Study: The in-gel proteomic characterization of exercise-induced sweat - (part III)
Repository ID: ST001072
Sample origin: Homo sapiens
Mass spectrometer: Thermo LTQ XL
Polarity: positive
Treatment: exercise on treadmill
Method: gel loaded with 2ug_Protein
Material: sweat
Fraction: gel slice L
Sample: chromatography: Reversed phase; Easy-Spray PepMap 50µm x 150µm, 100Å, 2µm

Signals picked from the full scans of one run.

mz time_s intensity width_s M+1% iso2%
1314.773 606 2.1e5 238 23 -
1793.720 606 8.8e4 261 - -
1932.669 606 7.9e4 222 34 42
870.847 614 1.8e5 261 - -
983.856 614 1.5e5 292 - -
1715.747 614 8.7e4 254 - -
1236.783 622 3.8e5 261 - -
1950.661 622 1.4e5 222 41 42
1271.821 622 9.5e4 269 25 -
1697.736 622 9.3e4 253 - -
1218.790 622 8.5e4 238 - -
1410.755 630 3.4e5 254 - -
1506.736 630 2.9e5 254 27 -
792.857 630 1.3e5 299 - -
1967.690 630 7.6e4 238 - -
1062.811 638 2.5e5 292 - -
696.875 638 1.5e5 284 - -
1637.757 646 2.2e5 261 31 19
1733.738 646 1.2e5 277 - -
1602.717 646 1.1e5 261 - -
1253.810 662 1.4e5 284 - -
1523.763 662 1.3e5 269 - -
1193.831 669 3.5e5 292 22 -
1157.828 677 8.2e4 254 14 -
1114.875 693 1.0e5 307 - -
1384.829 701 1.2e5 292 26 19
1079.838 701 1.0e5 299 - -
1594.804 709 2.5e5 307 25 15
540.914 709 2.0e5 306 9 -
1864.758 709 1.1e5 299 37 25
1480.811 709 1.0e5 299 35 17
671.934 717 9.1e4 211 - -
941.885 717 7.9e4 116 27 10
940.903 717 7.6e4 100 - -
1324.850 725 5.8e5 124 21 11
923.877 725 5.2e5 109 9 -
539.930 725 4.4e5 163 - -
1054.896 725 4.3e5 108 19 9
810.867 725 4.2e5 299 - -
809.884 725 3.0e5 172 - -
928.831 725 2.5e5 116 16 6
827.894 725 2.4e5 116 - -
1210.857 725 1.8e5 124 22 11
557.941 725 1.3e5 155 - -
444.932 725 9.9e4 283 - -
653.923 732 5.0e5 235 13 -
828.878 732 4.6e5 116 15 4
1329.806 732 2.3e5 140 27 -
562.896 732 1.6e5 131 - -
946.841 732 1.4e5 124 23 -
658.878 732 1.2e5 155 12 -
906.850 732 9.0e4 307 - -
927.847 732 8.2e4 116 - -
784.942 740 3.7e5 108 14 4
556.956 740 2.1e5 108 - -
801.968 740 1.3e5 100 10 -
789.897 740 9.4e4 115 11 -
692.931 740 8.2e4 99 - -
579.922 740 7.5e4 100 - -
670.949 747 5.3e5 108 - -
675.904 747 2.1e5 107 - -
806.924 755 1.1e5 107 11 -
680.860 770 1.0e5 114 13 -
696.413 902 9.2e4 93 - -
772.666 981 1.3e5 38 - -
614.457 1003 3.4e5 51 - -
636.439 1003 9.6e4 51 - -
729.459 1003 8.8e4 127 37 -
679.386 1047 4.1e5 125 33 8
847.387 1055 1.9e5 118 - -
537.310 1055 1.8e5 148 23 -
515.328 1077 2.0e6 178 23 3
886.496 1077 1.4e5 66 46 13
599.276 1077 8.0e4 82 60 -
767.271 1092 9.5e4 148 32 -
402.244 1099 9.8e4 156 - -
564.765 1156 6.0e6 53 54 -
513.312 1156 3.7e6 60 23 -
814.402 1156 2.2e6 68 38 9
1128.525 1156 2.1e6 45 59 -
885.439 1156 1.6e6 45 40 11
628.339 1156 1.3e6 60 27 -
757.381 1156 6.9e5 45 33 10
676.385 1156 4.5e5 163 29 -
1152.481 1156 4.5e5 53 51 20
416.260 1156 3.7e5 60 - -
1150.506 1156 2.8e5 37 48 -
601.364 1156 2.4e5 156 28 -
496.286 1156 2.4e5 68 - -
587.735 1156 2.4e5 37 - -
999.482 1156 2.1e5 53 - -
1010.450 1156 1.9e5 45 40 -
908.445 1156 1.8e5 119 44 -
895.424 1156 1.7e5 53 42 9
354.140 1156 1.6e5 53 - -
500.244 1156 1.5e5 53 - -
1166.473 1156 1.4e5 30 - -
556.249 1156 1.2e5 81 67 -
443.223 1156 1.2e5 53 36 -
739.370 1156 1.2e5 45 29 -
